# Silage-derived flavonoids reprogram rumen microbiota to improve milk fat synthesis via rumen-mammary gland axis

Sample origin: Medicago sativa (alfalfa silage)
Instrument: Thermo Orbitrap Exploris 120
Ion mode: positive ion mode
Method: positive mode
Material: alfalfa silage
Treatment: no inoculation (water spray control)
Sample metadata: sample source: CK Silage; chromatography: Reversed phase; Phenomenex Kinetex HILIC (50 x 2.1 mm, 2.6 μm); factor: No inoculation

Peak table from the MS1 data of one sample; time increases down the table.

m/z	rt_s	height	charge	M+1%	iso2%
253.129	26	4.2e6	-	-	-
391.175	26	3.9e6	-	-	-
166.053	26	3.7e6	-	-	-
249.028	26	3.6e6	-	-	-
241.155	26	3.3e6	-	-	-
285.084	26	3.1e6	-	-	-
361.164	26	2.9e6	-	-	-
495.223	26	2.8e6	-	-	-
115.086	26	2.8e6	-	-	-
160.097	26	2.7e6	-	-	-
170.058	26	2.6e6	-	-	-
319.154	26	2.3e6	-	-	-
315.228	26	2.2e6	-	-	-
375.198	26	2.1e6	-	-	-
247.058	26	2.0e6	-	-	-
220.037	26	1.6e6	-	-	-
260.044	26	1.6e6	-	-	-
177.000	26	1.2e6	-	-	-
416.261	26	8.8e6	1	35	-
182.081	26	8.7e6	-	-	-
247.012	26	6.4e6	-	-	-
137.046	26	5.7e6	-	-	-
482.154	26	4.1e6	-	-	-
405.155	26	3.9e6	-	-	-
306.059	26	3.6e6	-	-	-
451.197	26	3.2e6	-	-	-
341.218	26	2.8e6	-	-	-
435.219	26	1.9e6	-	-	-
274.187	26	1.9e6	-	-	-
434.181	26	1.8e6	-	-	-
307.116	26	1.7e6	-	-	-
380.097	26	1.6e6	-	-	-
287.109	26	1.2e6	-	-	-
300.155	26	3.8e6	-	-	-
274.060	26	3.6e6	-	-	-
466.177	26	3.1e6	-	-	-
403.139	26	3.0e6	-	-	-
268.140	26	3.0e6	-	-	-
389.177	26	2.8e6	-	-	-
302.100	26	2.5e6	-	-	-
441.149	26	2.4e6	-	-	-
303.086	26	2.1e6	-	-	-
176.092	26	1.6e6	-	-	-
166.072	26	1.6e6	-	-	-
235.119	26	1.5e6	-	-	-
380.122	26	1.5e6	-	-	-
342.141	26	1.5e6	-	-	-
89.115	26	1.5e6	-	-	-
249.045	26	1.4e6	-	-	-
316.187	26	1.3e6	-	-	-
310.054	26	1.3e6	-	-	-
406.102	27	9.1e6	-	-	-
135.121	27	7.1e6	-	-	-
264.144	27	6.9e6	-	-	-
201.024	27	5.8e6	-	-	-
351.060	27	5.2e6	-	-	-
364.163	27	5.2e6	-	-	-
270.134	27	4.3e6	-	-	-
308.135	27	3.9e6	-	-	-
274.130	27	3.3e6	-	-	-
291.057	27	3.2e6	-	-	-
272.160	27	3.2e6	-	-	-
312.963	27	3.1e6	-	-	-
217.002	27	2.8e6	-	-	-
282.191	27	2.8e6	-	-	-
323.127	27	2.7e6	-	-	-
361.054	27	2.4e6	-	-	-
246.145	27	2.3e6	-	-	-
233.113	27	2.3e6	-	-	-
387.162	27	2.3e6	-	-	-
231.027	27	2.2e6	-	-	-
248.149	27	2.1e6	-	-	-
444.058	27	2.0e6	-	-	-
87.093	27	1.9e6	-	-	-
289.176	27	1.8e6	-	-	-
255.110	27	1.7e6	-	-	-
321.049	27	1.7e6	-	-	-
428.081	27	1.6e6	-	-	-
124.039	27	1.5e6	-	-	-
418.203	27	1.4e6	-	-	-
319.033	27	1.4e6	-	-	-
246.028	27	1.3e6	-	-	-
362.129	27	1.2e6	-	-	-
281.149	27	9.2e6	1	15	-
227.102	27	8.4e6	1	16	-
284.160	27	7.5e6	1	17	-
335.083	27	6.0e6	1	24	13
308.100	27	4.8e6	-	-	-
227.079	27	4.6e6	-	-	-
390.125	27	4.4e6	-	-	-
393.034	27	3.6e6	-	-	-
469.086	27	3.2e6	-	-	-
272.044	27	2.6e6	-	-	-
349.098	27	2.3e6	-	-	-
93.070	27	2.3e6	-	-	-
453.109	27	2.0e6	-	-	-
277.041	27	1.9e6	-	-	-
258.082	27	1.9e6	-	-	-
74.060	27	1.7e6	-	-	-
200.040	27	1.6e6	-	-	-
415.003	27	1.6e6	-	-	-
377.056	27	1.4e6	-	-	-
110.071	27	1.4e6	-	-	-
289.034	27	1.2e6	-	-	-
338.111	27	1.2e6	-	-	-
194.945	27	9.6e6	-	-	-
267.110	27	8.9e6	-	-	-
314.171	27	6.8e6	-	-	-
203.139	27	6.0e6	-	-	-
289.140	27	5.4e6	-	-	-
342.166	27	5.4e6	-	-	-
102.055	27	4.5e6	-	-	-
233.149	27	4.4e6	-	-	-
314.064	27	4.3e6	-	-	-
364.186	27	4.1e6	-	-	-
194.033	27	4.1e6	-	-	-
201.061	27	3.0e6	-	-	-
367.198	27	1.8e6	-	-	-
344.181	27	1.8e6	-	-	-
330.202	27	1.7e6	-	-	-
322.150	27	1.6e6	-	-	-
300.075	27	1.5e6	-	-	-
196.944	27	1.5e6	-	-	-
256.066	27	1.4e6	-	-	-
232.901	27	1.4e6	-	-	-
203.022	27	1.4e6	-	-	-
362.166	27	1.3e6	-	-	-
529.162	27	1.3e6	-	-	-
230.051	27	1.3e6	-	-	-
241.095	27	1.2e6	-	-	-
182.030	28	9.4e6	-	-	-
231.071	28	6.3e6	1	13	16
325.080	28	2.8e6	-	-	-
170.081	28	2.5e6	-	-	-
284.100	28	2.0e6	-	-	-
352.127	28	1.7e6	-	-	-
269.126	28	1.6e6	-	-	-
245.051	28	1.5e6	-	-	-
242.087	28	1.5e6	-	-	-
343.206	28	1.3e6	-	-	-
184.027	28	1.2e6	-	-	-
120.065	28	6.1e6	-	-	-
291.049	28	2.4e6	-	-	-
362.111	28	1.7e6	-	-	-
380.157	28	1.4e6	-	-	-
305.072	28	1.2e6	-	-	-
164.074	28	8.4e6	-	-	-
121.070	28	4.3e6	-	-	-
138.097	28	2.3e6	-	-	-
459.090	28	1.4e6	-	-	-
98.034	29	3.0e6	-	-	-
118.566	29	2.8e6	-	-	-
71.029	29	2.3e6	-	-	-
152.107	29	1.7e6	-	-	-
94.045	29	4.8e6	-	-	-
195.061	29	2.5e6	-	-	-
206.084	29	1.6e6	-	-	-
74.531	30	5.8e6	-	-	-
115.046	30	5.1e6	-	-	-
82.014	30	5.0e6	-	-	-
126.554	30	3.4e6	-	-	-
123.040	30	2.9e6	-	-	-
154.035	30	1.6e6	-	-	-
307.168	30	1.6e6	-	-	-
350.148	30	1.5e6	-	-	-
244.040	30	1.3e6	-	-	-
121.068	30	5.8e6	-	-	-
74.032	30	5.3e6	-	-	-
106.041	30	5.0e6	-	-	-
450.245	30	3.3e6	1	29	-
83.536	30	2.9e6	-	-	-
121.071	30	2.8e6	-	-	-
98.052	30	2.5e6	-	-	-
83.037	30	2.4e6	-	-	-
85.510	30	1.2e6	-	-	-
466.223	30	5.4e6	1	24	-
196.037	30	4.9e6	-	-	-
158.081	30	4.2e6	-	-	-
137.059	30	2.7e6	-	-	-
138.095	30	2.3e6	-	-	-
233.078	30	1.9e6	-	-	-
86.100	30	1.9e6	-	-	-
85.018	30	1.3e6	-	-	-
319.151	30	1.2e6	-	-	-
335.128	31	8.8e6	1	18	-
295.165	31	6.6e6	1	15	-
165.051	31	6.0e6	-	-	-
82.022	31	5.3e6	-	-	-
241.998	31	3.8e6	-	-	-
437.177	31	3.2e6	1	37	-
379.173	31	1.5e6	-	-	-
336.075	31	1.3e6	-	-	-
200.092	31	1.3e6	-	-	-
242.070	31	1.2e6	-	-	-
500.207	31	8.1e6	1	28	-
97.991	31	7.1e6	-	-	-
184.082	31	6.4e6	-	-	-
123.033	31	5.0e6	-	-	-
453.155	31	4.6e6	1	29	-
170.012	31	4.2e6	-	-	-
